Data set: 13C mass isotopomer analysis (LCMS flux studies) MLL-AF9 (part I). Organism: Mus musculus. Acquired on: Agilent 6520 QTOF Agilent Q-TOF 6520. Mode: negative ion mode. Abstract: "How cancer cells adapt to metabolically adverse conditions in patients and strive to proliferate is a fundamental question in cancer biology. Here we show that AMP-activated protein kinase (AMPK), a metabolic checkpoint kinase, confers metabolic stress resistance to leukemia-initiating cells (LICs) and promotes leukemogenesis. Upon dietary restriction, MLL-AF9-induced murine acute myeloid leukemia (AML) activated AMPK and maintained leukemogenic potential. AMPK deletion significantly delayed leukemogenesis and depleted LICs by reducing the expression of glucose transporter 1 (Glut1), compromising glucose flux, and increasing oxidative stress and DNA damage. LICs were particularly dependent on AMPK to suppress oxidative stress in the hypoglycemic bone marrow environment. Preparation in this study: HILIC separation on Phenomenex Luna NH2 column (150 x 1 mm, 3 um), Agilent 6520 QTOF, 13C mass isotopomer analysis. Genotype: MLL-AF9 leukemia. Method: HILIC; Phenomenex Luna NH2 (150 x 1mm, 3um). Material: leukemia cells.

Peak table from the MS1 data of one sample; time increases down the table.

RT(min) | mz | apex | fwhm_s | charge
13.45 | 248.045 | 1.7e3 | 7 | -
13.45 | 431.175 | 1.5e3 | 67 | -
13.45 | 700.080 | 1.3e3 | 9 | -
13.46 | 304.064 | 1.6e3 | 34 | -
13.46 | 598.011 | 1.3e3 | 8 | -
13.48 | 367.242 | 2.3e3 | 74 | -
13.48 | 389.123 | 1.8e3 | 12 | -
13.48 | 778.019 | 1.3e3 | 10 | -
13.50 | 579.066 | 1.4e3 | 7 | -
13.50 | 288.070 | 1.3e3 | 11 | -
13.51 | 487.101 | 2.9e3 | 9 | 1
13.51 | 376.120 | 2.5e3 | 9 | -
13.51 | 399.051 | 2.5e3 | 73 | -
13.53 | 761.516 | 2.5e3 | 196 | -
13.53 | 428.025 | 2.5e3 | 9 | -
13.53 | 390.130 | 1.5e3 | 43 | -
13.53 | 502.248 | 1.3e3 | 22 | -
13.53 | 444.235 | 1.2e3 | 16 | -
13.55 | 199.804 | 1.2e3 | 17 | -
13.55 | 360.139 | 1.2e3 | 33 | -
13.56 | 465.144 | 2.1e3 | 21 | -
13.60 | 444.131 | 3.8e3 | 49 | -
13.60 | 271.101 | 2.6e3 | 17 | -
13.61 | 503.269 | 1.6e3 | 25 | -
13.61 | 515.151 | 1.3e3 | 61 | -
13.61 | 1052.536 | 1.2e3 | 7 | -
13.65 | 521.108 | 4.8e3 | 73 | -
13.65 | 160.841 | 2.4e3 | 79 | -
13.65 | 271.155 | 2.2e3 | 29 | -
13.65 | 389.118 | 1.8e3 | 14 | -
13.65 | 248.041 | 1.7e3 | 17 | -
13.65 | 674.204 | 1.5e3 | 64 | -
13.68 | 330.080 | 1.8e3 | 54 | -
13.68 | 580.253 | 1.5e3 | 11 | 1
13.70 | 326.034 | 1.7e3 | 63 | -
13.71 | 347.090 | 2.6e3 | 32 | -
13.71 | 234.923 | 1.7e3 | 40 | -
13.73 | 786.528 | 3.1e3 | 191 | -
13.73 | 380.905 | 1.8e3 | 43 | -
13.73 | 502.253 | 1.3e3 | 58 | -
